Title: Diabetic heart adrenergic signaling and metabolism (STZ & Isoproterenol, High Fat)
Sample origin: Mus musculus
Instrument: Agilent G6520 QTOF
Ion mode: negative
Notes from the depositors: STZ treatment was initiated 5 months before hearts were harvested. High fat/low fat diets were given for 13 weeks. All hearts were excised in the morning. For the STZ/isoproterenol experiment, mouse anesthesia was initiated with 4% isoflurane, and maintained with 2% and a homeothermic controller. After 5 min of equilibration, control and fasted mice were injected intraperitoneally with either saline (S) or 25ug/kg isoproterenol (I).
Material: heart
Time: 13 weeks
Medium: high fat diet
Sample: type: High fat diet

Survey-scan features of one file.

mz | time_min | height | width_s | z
1060.755 | 4.18 | 1.8e4 | 12 | 1
277.203 | 4.20 | 6.7e5 | 11 | 1
557.431 | 4.20 | 5.3e3 | 9 | 1
255.219 | 4.22 | 6.9e6 | 10 | 1
311.278 | 4.22 | 5.0e4 | 21 | 1
265.204 | 4.22 | 9.7e3 | 10 | 1
435.277 | 4.22 | 7.7e3 | 10 | 1
1176.193 | 4.23 | 1.4e4 | 10 | 1
351.204 | 4.23 | 1.2e4 | 10 | 1
1036.755 | 4.23 | 8.2e3 | 9 | 1
181.060 | 4.23 | 6.1e3 | 77 | -
172.979 | 4.23 | 5.9e3 | 7 | -
253.204 | 4.25 | 8.8e5 | 9 | 1
251.188 | 4.27 | 1.8e5 | 8 | 1
241.203 | 4.27 | 5.5e4 | 8 | 1
295.213 | 4.27 | 4.0e4 | 9 | 1
249.172 | 4.28 | 2.7e4 | 10 | 1
343.211 | 4.28 | 1.6e4 | 15 | 1
535.281 | 4.28 | 1.6e4 | 12 | 1
816.500 | 4.28 | 1.2e4 | 29 | 1
555.249 | 4.28 | 7.0e3 | 13 | 1
296.119 | 4.30 | 1.2e4 | 24 | -
239.187 | 4.30 | 9.7e3 | 9 | 1
345.225 | 4.30 | 6.6e3 | 15 | 1
227.189 | 4.33 | 5.6e5 | 10 | 1
113.016 | 4.33 | 6.2e3 | 76 | -
319.211 | 4.37 | 6.5e4 | 12 | 1
225.173 | 4.38 | 1.5e5 | 12 | 1
117.066 | 4.38 | 2.8e4 | 33 | -
511.281 | 4.38 | 2.4e4 | 17 | 1
293.196 | 4.38 | 1.4e4 | 16 | 1
321.225 | 4.38 | 7.3e3 | 14 | 1
237.172 | 4.42 | 2.2e4 | 13 | 1
166.018 | 4.42 | 6.7e3 | 36 | -
116.063 | 4.43 | 4.6e5 | 31 | -
509.265 | 4.43 | 4.5e4 | 17 | 1
267.183 | 4.45 | 1.7e4 | 11 | 1
405.136 | 4.45 | 9.2e3 | 45 | 1
223.157 | 4.47 | 6.3e4 | 13 | 1
310.110 | 4.47 | 1.7e4 | 18 | 1
771.486 | 4.48 | 1.6e4 | 33 | -
507.250 | 4.50 | 5.2e4 | 18 | 1
213.173 | 4.50 | 7.4e3 | 15 | 1
365.324 | 4.53 | 1.3e4 | 24 | 1
772.490 | 4.55 | 8.0e3 | 34 | 1
299.242 | 4.57 | 7.7e3 | 18 | 1
483.251 | 4.62 | 5.6e4 | 19 | 1
769.476 | 4.62 | 6.9e3 | 30 | 1
243.182 | 4.63 | 9.0e3 | 15 | 1
295.212 | 4.68 | 4.4e4 | 19 | 1
241.167 | 4.68 | 3.0e4 | 15 | 1
297.227 | 4.68 | 1.8e4 | 20 | 1
199.158 | 4.70 | 6.9e4 | 15 | 1
339.309 | 4.70 | 1.3e4 | 28 | 1
188.009 | 4.75 | 1.0e4 | 81 | 1
197.142 | 4.76 | 1.5e4 | 17 | -
239.151 | 4.78 | 3.3e4 | 15 | 1
165.064 | 4.80 | 5.4e3 | 26 | 1
135.022 | 4.81 | 1.4e5 | 27 | -
164.061 | 4.85 | 5.0e4 | 27 | -
203.070 | 4.86 | 1.8e4 | 22 | 1
136.024 | 4.88 | 9.3e3 | 27 | -
293.162 | 4.95 | 1.6e4 | 19 | 1
364.213 | 5.00 | 7.0e3 | 62 | -
282.069 | 5.00 | 5.8e3 | 34 | -
299.072 | 5.01 | 6.3e3 | 67 | -
271.213 | 5.01 | 5.4e3 | 29 | 1
215.152 | 5.05 | 1.2e4 | 19 | 1
978.940 | 5.08 | 7.2e3 | 9 | -
130.053 | 5.11 | 5.6e4 | 76 | -
840.519 | 5.11 | 3.5e4 | 116 | 1
88.034 | 5.13 | 6.0e4 | 76 | -
935.588 | 5.15 | 3.7e4 | 52 | 1
148.034 | 5.15 | 1.2e4 | 38 | -
283.098 | 5.16 | 4.0e4 | 69 | 1
864.542 | 5.18 | 3.2e4 | 62 | 1
213.136 | 5.18 | 1.5e4 | 17 | 1
472.157 | 5.18 | 1.4e4 | 52 | -
867.542 | 5.18 | 7.3e3 | 121 | -
171.128 | 5.21 | 1.7e4 | 15 | 1
866.540 | 5.23 | 1.5e4 | 115 | -
937.596 | 5.23 | 7.8e3 | 62 | -
112.043 | 5.25 | 1.1e4 | 70 | -
303.035 | 5.49 | 2.0e4 | 41 | -
420.105 | 5.49 | 1.5e4 | 33 | -
1072.597 | 5.49 | 6.7e3 | 30 | -
911.590 | 5.54 | 1.0e4 | 39 | 1
267.059 | 5.56 | 4.4e5 | 39 | 1
305.032 | 5.56 | 7.5e3 | 40 | 1
535.131 | 5.58 | 8.2e3 | 30 | -
157.113 | 5.59 | 4.5e4 | 19 | 1
114.048 | 5.63 | 2.0e4 | 49 | -
557.113 | 5.63 | 5.7e3 | 34 | 1
291.152 | 5.64 | 1.3e4 | 34 | -
152.034 | 5.68 | 5.8e3 | 108 | -
221.068 | 5.76 | 8.2e3 | 19 | -
428.159 | 5.79 | 1.8e4 | 34 | 1
745.473 | 5.81 | 5.5e4 | 43 | 1
786.477 | 5.81 | 1.6e4 | 82 | -
187.122 | 5.83 | 1.3e4 | 20 | 1
325.016 | 5.88 | 1.1e4 | 43 | -
179.045 | 5.96 | 1.7e4 | 72 | -
787.481 | 6.02 | 8.3e3 | 76 | -
146.072 | 6.04 | 1.9e4 | 60 | -
220.106 | 6.04 | 5.5e3 | 53 | -
143.098 | 6.11 | 6.4e3 | 20 | 1
771.487 | 6.12 | 7.7e3 | 74 | 1
842.527 | 6.34 | 2.2e4 | 166 | -
742.509 | 6.42 | 1.6e4 | 77 | -
379.068 | 6.44 | 7.7e3 | 121 | 1
377.067 | 6.57 | 2.0e4 | 124 | 1
743.512 | 6.57 | 7.5e3 | 78 | -
843.530 | 6.60 | 1.0e4 | 170 | -
816.535 | 6.69 | 3.5e4 | 83 | 1
818.522 | 6.75 | 2.9e4 | 86 | -
792.506 | 6.79 | 2.5e4 | 94 | 1
845.549 | 6.80 | 7.4e3 | 77 | -
819.523 | 6.89 | 1.4e4 | 80 | 1
794.502 | 6.89 | 1.1e4 | 81 | -
844.536 | 6.90 | 1.1e4 | 100 | -
209.995 | 6.97 | 6.4e3 | 18 | -
619.263 | 7.09 | 1.2e5 | 24 | 1
180.055 | 7.15 | 5.3e4 | 50 | 1
356.201 | 7.15 | 6.7e3 | 19 | -
599.295 | 7.19 | 8.3e4 | 22 | 1
597.277 | 7.30 | 8.4e3 | 24 | 1
182.001 | 7.33 | 2.9e4 | 17 | -
596.267 | 7.33 | 7.1e3 | 21 | -
595.263 | 7.38 | 2.2e4 | 22 | -
979.980 | 7.42 | 1.2e5 | 259 | -
571.264 | 7.62 | 5.2e3 | 21 | 1
980.983 | 7.63 | 2.7e4 | 261 | -
750.511 | 7.65 | 8.3e3 | 101 | -
536.480 | 7.67 | 1.2e4 | 52 | -
574.455 | 7.67 | 9.0e3 | 53 | -
537.484 | 7.75 | 5.2e3 | 51 | -
572.456 | 7.77 | 2.2e4 | 54 | 1
175.032 | 7.80 | 8.6e3 | 253 | -
858.488 | 7.82 | 5.4e3 | 48 | -
884.502 | 7.83 | 8.9e3 | 54 | 1
747.487 | 7.88 | 9.6e4 | 51 | 1
131.062 | 7.88 | 1.0e4 | 14 | -
883.499 | 7.90 | 1.7e4 | 52 | -
857.484 | 7.96 | 9.8e3 | 54 | -
762.476 | 8.00 | 1.2e4 | 74 | 1
868.542 | 8.05 | 6.3e3 | 171 | -
242.162 | 8.06 | 8.3e3 | 15 | 1
181.954 | 8.11 | 8.5e3 | 17 | -
598.471 | 8.18 | 7.4e3 | 33 | -
564.972 | 8.20 | 6.2e3 | 16 | 1
774.505 | 8.28 | 9.9e3 | 44 | -
117.047 | 8.61 | 1.2e4 | 13 | -
749.052 | 8.66 | 9.1e4 | 34 | -
251.005 | 8.66 | 1.6e4 | 39 | -
499.030 | 8.68 | 1.3e5 | 38 | 1
1124.085 | 8.68 | 1.5e4 | 29 | 1
250.010 | 8.68 | 1.1e4 | 39 | -
752.050 | 8.68 | 6.4e3 | 31 | 1
874.063 | 8.69 | 8.9e4 | 32 | 1
999.074 | 8.71 | 1.5e4 | 31 | 1
123.999 | 8.73 | 3.2e6 | 40 | -
125.996 | 8.73 | 1.6e5 | 39 | 1
624.041 | 8.73 | 4.4e4 | 34 | 1
751.049 | 8.73 | 2.9e4 | 33 | -
750.053 | 8.73 | 1.9e4 | 34 | -
249.008 | 8.74 | 1.6e5 | 37 | -
374.019 | 8.74 | 1.8e4 | 38 | 1
1126.083 | 8.74 | 8.0e3 | 29 | -
106.973 | 8.74 | 7.1e3 | 32 | -
1186.593 | 8.74 | 6.4e3 | 26 | 1
1044.983 | 8.76 | 1.1e4 | 35 | 1
79.951 | 8.76 | 7.1e3 | 36 | -
125.001 | 8.78 | 1.2e5 | 40 | -
1021.055 | 8.86 | 1.4e4 | 40 | 1
1146.066 | 8.86 | 8.5e3 | 39 | 1
896.044 | 8.89 | 2.9e4 | 44 | 1
771.033 | 8.93 | 4.4e4 | 47 | 1
646.022 | 8.94 | 1.5e4 | 47 | -
958.569 | 8.94 | 8.9e3 | 57 | 1
521.011 | 8.96 | 6.3e4 | 51 | 1
190.043 | 8.96 | 1.2e4 | 12 | 1
118.043 | 8.96 | 9.8e3 | 42 | -
1043.036 | 8.96 | 8.5e3 | 20 | 1
859.500 | 8.96 | 5.4e3 | 82 | -
957.565 | 8.99 | 1.4e4 | 61 | -
918.026 | 9.01 | 1.3e4 | 18 | 1
396.000 | 9.01 | 1.0e4 | 52 | -
793.014 | 9.03 | 2.5e4 | 16 | 1
166.007 | 9.03 | 2.2e4 | 11 | -
272.987 | 9.03 | 1.8e4 | 31 | 1
668.004 | 9.03 | 7.1e3 | 15 | 1
1065.018 | 9.03 | 5.7e3 | 13 | 1
940.005 | 9.04 | 6.8e3 | 12 | 1
176.028 | 9.04 | 6.1e3 | 13 | -
270.990 | 9.08 | 1.9e5 | 27 | 1
542.993 | 9.08 | 3.9e4 | 15 | 1
814.996 | 9.08 | 1.5e4 | 11 | 1
689.985 | 9.09 | 5.4e3 | 11 | 1
417.982 | 9.11 | 4.2e4 | 15 | 1
564.974 | 9.11 | 3.1e4 | 12 | 1
836.977 | 9.11 | 9.3e3 | 10 | 1
858.959 | 9.13 | 7.6e3 | 9 | 1
711.966 | 9.14 | 1.3e4 | 10 | 1
586.027 | 9.14 | 7.9e3 | 13 | 1
196.017 | 9.16 | 1.2e4 | 12 | 1
439.035 | 9.17 | 2.3e4 | 15 | 1
178.007 | 9.17 | 1.3e4 | 14 | 1
314.025 | 9.19 | 9.4e3 | 28 | 1
607.080 | 9.19 | 6.4e3 | 14 | -
475.938 | 9.19 | 5.6e3 | 13 | -
292.043 | 9.21 | 7.6e4 | 24 | 1
496.992 | 9.22 | 7.6e3 | 14 | -
181.955 | 9.24 | 1.4e4 | 42 | -
183.952 | 9.24 | 5.9e3 | 41 | -
460.089 | 9.26 | 1.7e4 | 19 | 1
598.473 | 9.26 | 6.7e3 | 58 | 1
350.000 | 9.27 | 1.1e4 | 22 | -
128.028 | 9.29 | 2.3e4 | 30 | 1
628.137 | 9.29 | 5.6e3 | 18 | -
145.052 | 9.31 | 5.5e5 | 27 | 1
131.073 | 9.31 | 2.0e4 | 25 | -
518.046 | 9.31 | 8.3e3 | 19 | -
127.042 | 9.32 | 6.5e4 | 27 | -
174.077 | 9.32 | 1.3e4 | 24 | -
109.033 | 9.32 | 8.6e3 | 28 | -
503.124 | 9.34 | 6.9e3 | 16 | -
313.097 | 9.36 | 9.9e4 | 19 | 1
335.078 | 9.36 | 1.9e4 | 20 | 1
227.052 | 9.36 | 1.5e4 | 28 | 1
481.143 | 9.36 | 1.4e4 | 17 | -
342.123 | 9.36 | 5.7e3 | 17 | -
371.053 | 9.37 | 1.5e4 | 18 | 1
539.102 | 9.37 | 7.6e3 | 17 | -
203.008 | 9.39 | 3.8e4 | 23 | 1
357.060 | 9.39 | 1.1e4 | 21 | 1
167.033 | 9.42 | 7.6e4 | 28 | 1
568.244 | 9.44 | 1.2e4 | 17 | 1
124.991 | 9.44 | 9.0e3 | 12 | -
249.032 | 9.44 | 6.2e3 | 22 | -
393.036 | 9.44 | 5.5e3 | 20 | -
207.027 | 9.46 | 1.1e4 | 21 | -
224.990 | 9.52 | 9.1e3 | 25 | -
893.576 | 9.62 | 5.9e3 | 102 | -
59.009 | 9.64 | 5.8e3 | 48 | -
524.277 | 9.67 | 5.5e3 | 18 | 1
894.562 | 9.67 | 5.5e3 | 80 | -
141.007 | 9.71 | 1.5e4 | 50 | 1
188.927 | 9.71 | 1.0e4 | 23 | -
122.959 | 9.72 | 8.5e3 | 27 | -
892.573 | 9.77 | 1.1e4 | 84 | -
104.027 | 9.89 | 1.2e4 | 24 | -
153.017 | 9.89 | 5.6e3 | 23 | -
176.032 | 9.92 | 7.0e3 | 26 | -
113.027 | 10.00 | 6.3e3 | 27 | -
325.090 | 10.04 | 8.5e3 | 23 | 1
131.037 | 10.07 | 2.4e4 | 27 | 1
773.502 | 10.07 | 2.0e4 | 26 | -
188.993 | 10.07 | 5.4e3 | 23 | -
212.008 | 10.09 | 8.7e3 | 29 | -
154.052 | 10.10 | 7.6e4 | 33 | -
114.012 | 10.10 | 5.5e3 | 26 | -
155.054 | 10.19 | 5.9e3 | 33 | -
788.493 | 10.29 | 1.1e4 | 239 | -
92.921 | 10.30 | 7.8e3 | 31 | -
870.532 | 10.32 | 6.6e3 | 38 | -
268.786 | 10.34 | 8.4e3 | 19 | -
869.536 | 10.34 | 7.2e3 | 36 | -
868.533 | 10.39 | 1.3e4 | 36 | -
395.082 | 10.39 | 9.9e3 | 14 | 1
270.783 | 10.39 | 5.8e3 | 18 | -
266.789 | 10.39 | 5.6e3 | 18 | -
300.024 | 10.40 | 9.2e3 | 11 | 1
145.042 | 10.43 | 6.3e4 | 12 | 1
270.961 | 10.45 | 5.9e3 | 4 | -
188.927 | 10.53 | 7.5e3 | 13 | -
122.959 | 10.53 | 6.2e3 | 64 | -
192.996 | 10.62 | 5.3e3 | 21 | 1
108.982 | 10.63 | 7.5e3 | 21 | -
223.006 | 10.67 | 8.2e3 | 16 | -
171.016 | 10.67 | 7.8e3 | 21 | -
115.012 | 10.68 | 9.0e4 | 21 | -
186.034 | 10.70 | 3.0e5 | 21 | -
114.016 | 10.70 | 2.3e4 | 21 | -
220.998 | 10.70 | 1.6e4 | 18 | 1
89.017 | 10.70 | 7.0e3 | 18 | 1
201.026 | 10.72 | 6.3e4 | 12 | 1
110.998 | 10.72 | 8.2e3 | 21 | -
187.031 | 10.73 | 1.2e6 | 22 | 1
1009.989 | 10.73 | 4.4e4 | 17 | 1
293.018 | 10.73 | 9.4e3 | 11 | 1
148.974 | 10.73 | 6.3e3 | 21 | -
146.973 | 10.75 | 8.3e3 | 16 | -
922.582 | 10.75 | 7.4e3 | 18 | 1
181.039 | 10.80 | 6.7e3 | 13 | -
287.043 | 10.85 | 9.8e3 | 6 | -
189.033 | 10.87 | 2.3e4 | 25 | -
965.965 | 10.88 | 5.4e3 | 9 | 1
316.104 | 10.93 | 1.2e4 | 10 | 1
226.076 | 10.95 | 7.3e3 | 10 | 1
88.033 | 10.95 | 6.0e3 | 10 | -
276.047 | 10.97 | 8.0e3 | 10 | 1
201.045 | 10.97 | 6.8e3 | 11 | 1
549.150 | 10.97 | 6.6e3 | 9 | 1
438.152 | 10.97 | 6.4e3 | 12 | 1
437.188 | 10.97 | 5.4e3 | 7 | -
218.090 | 10.98 | 3.5e5 | 11 | 1
146.072 | 10.98 | 2.3e4 | 10 | 1
322.061 | 10.98 | 1.9e4 | 12 | 1
445.179 | 10.98 | 1.8e4 | 8 | 1
240.072 | 10.98 | 6.5e3 | 11 | 1
254.066 | 10.98 | 6.5e3 | 11 | 1
452.156 | 10.98 | 5.2e3 | 12 | 1
141.007 | 11.02 | 8.1e3 | 109 | -
762.478 | 11.05 | 1.6e4 | 236 | -
309.096 | 11.08 | 3.4e4 | 11 | 1
150.007 | 11.13 | 7.1e3 | 10 | 1
128.026 | 11.16 | 7.9e4 | 10 | 1
789.498 | 11.16 | 6.0e3 | 229 | -
451.069 | 11.26 | 8.3e3 | 39 | -
763.481 | 11.30 | 7.9e3 | 229 | -
469.079 | 11.31 | 1.0e4 | 33 | 1
173.093 | 11.41 | 2.0e4 | 24 | 1
131.073 | 11.45 | 8.4e3 | 23 | -
103.032 | 11.48 | 7.1e3 | 10 | 1
217.070 | 11.50 | 1.2e4 | 11 | -
172.996 | 11.79 | 5.8e3 | 13 | -
151.016 | 11.81 | 2.3e5 | 14 | 1
225.086 | 11.81 | 2.2e4 | 19 | 1
108.012 | 11.83 | 1.2e4 | 14 | -
135.021 | 12.19 | 6.8e4 | 10 | 1
279.037 | 12.19 | 5.6e3 | 8 | 1
245.030 | 12.37 | 2.3e4 | 9 | 1
145.088 | 12.44 | 3.7e4 | 28 | -
108.894 | 12.44 | 5.2e3 | 115 | -
59.009 | 12.51 | 9.5e3 | 113 | -
286.045 | 12.52 | 1.1e4 | 10 | 1
225.086 | 12.67 | 8.7e3 | 24 | -
236.847 | 12.86 | 1.5e4 | 94 | -
154.908 | 12.96 | 6.6e3 | 94 | -
337.061 | 12.97 | 6.7e3 | 10 | 1
220.874 | 13.01 | 1.1e4 | 113 | 1
324.077 | 13.27 | 9.3e3 | 10 | 1
167.010 | 13.75 | 2.5e4 | 10 | -
225.939 | 13.87 | 5.8e3 | 10 | -
169.975 | 13.88 | 4.7e4 | 11 | 1
154.002 | 13.88 | 1.7e4 | 11 | 1
378.919 | 13.90 | 1.5e4 | 8 | 1
362.944 | 13.90 | 1.3e4 | 9 | 1
324.989 | 13.90 | 9.0e3 | 9 | 1
511.951 | 13.90 | 6.1e3 | 7 | 1
303.007 | 13.92 | 7.0e4 | 8 | 1
287.034 | 13.92 | 3.0e4 | 8 | 1
114.995 | 13.92 | 2.8e4 | 11 | 1
340.962 | 13.92 | 1.6e4 | 9 | 1
71.008 | 13.92 | 7.0e3 | 11 | -
473.995 | 13.92 | 6.3e3 | 7 | 1
132.021 | 13.93 | 4.3e5 | 11 | 1
114.011 | 13.93 | 1.2e4 | 10 | -
88.034 | 13.93 | 7.7e3 | 10 | -
392.934 | 13.97 | 9.6e3 | 7 | -
317.023 | 13.98 | 5.2e4 | 8 | 1
301.049 | 13.98 | 2.0e4 | 9 | 1
354.978 | 13.98 | 1.7e4 | 7 | 1
339.003 | 13.98 | 1.1e4 | 8 | 1
376.958 | 13.98 | 1.0e4 | 10 | 1
146.036 | 14.05 | 5.7e5 | 11 | 1
128.026 | 14.05 | 7.3e4 | 12 | -
102.048 | 14.05 | 6.7e4 | 11 | 1
331.038 | 14.05 | 6.7e4 | 9 | 1
368.992 | 14.05 | 2.9e4 | 9 | 1
168.017 | 14.05 | 2.3e4 | 14 | 1
353.019 | 14.05 | 1.7e4 | 9 | 1
129.025 | 14.05 | 5.6e3 | 10 | 1
315.064 | 14.07 | 2.4e4 | 9 | 1
406.947 | 14.07 | 1.5e4 | 10 | 1
390.973 | 14.07 | 1.5e4 | 10 | 1
183.990 | 14.08 | 5.7e4 | 13 | 1
239.954 | 14.13 | 5.5e3 | 14 | -
257.919 | 14.13 | 5.3e3 | 13 | -
236.847 | 14.33 | 7.4e3 | 50 | -
428.005 | 14.38 | 5.3e3 | 10 | 1
220.874 | 14.40 | 7.4e3 | 75 | -
239.020 | 15.04 | 7.4e3 | 11 | 1
123.998 | 15.06 | 5.5e3 | 138 | -
445.033 | 15.38 | 2.0e4 | 12 | 1
168.032 | 15.61 | 7.7e3 | 18 | 1
306.061 | 15.62 | 6.5e4 | 27 | 1
344.015 | 15.64 | 8.1e3 | 27 | -
140.002 | 16.24 | 1.3e4 | 13 | 1
425.061 | 18.19 | 9.0e3 | 15 | 1
252.040 | 18.23 | 6.0e3 | 9 | -
318.060 | 18.34 | 1.5e4 | 23 | 1
286.896 | 18.51 | 6.8e3 | 102 | -
123.998 | 18.53 | 1.2e4 | 10 | -
172.946 | 18.53 | 8.4e3 | 248 | -
224.010 | 18.54 | 3.3e4 | 8 | 1
232.911 | 18.56 | 1.8e4 | 107 | -
188.044 | 18.64 | 6.5e3 | 8 | -
613.114 | 18.69 | 8.1e3 | 10 | 1
203.046 | 18.71 | 5.2e3 | 9 | -
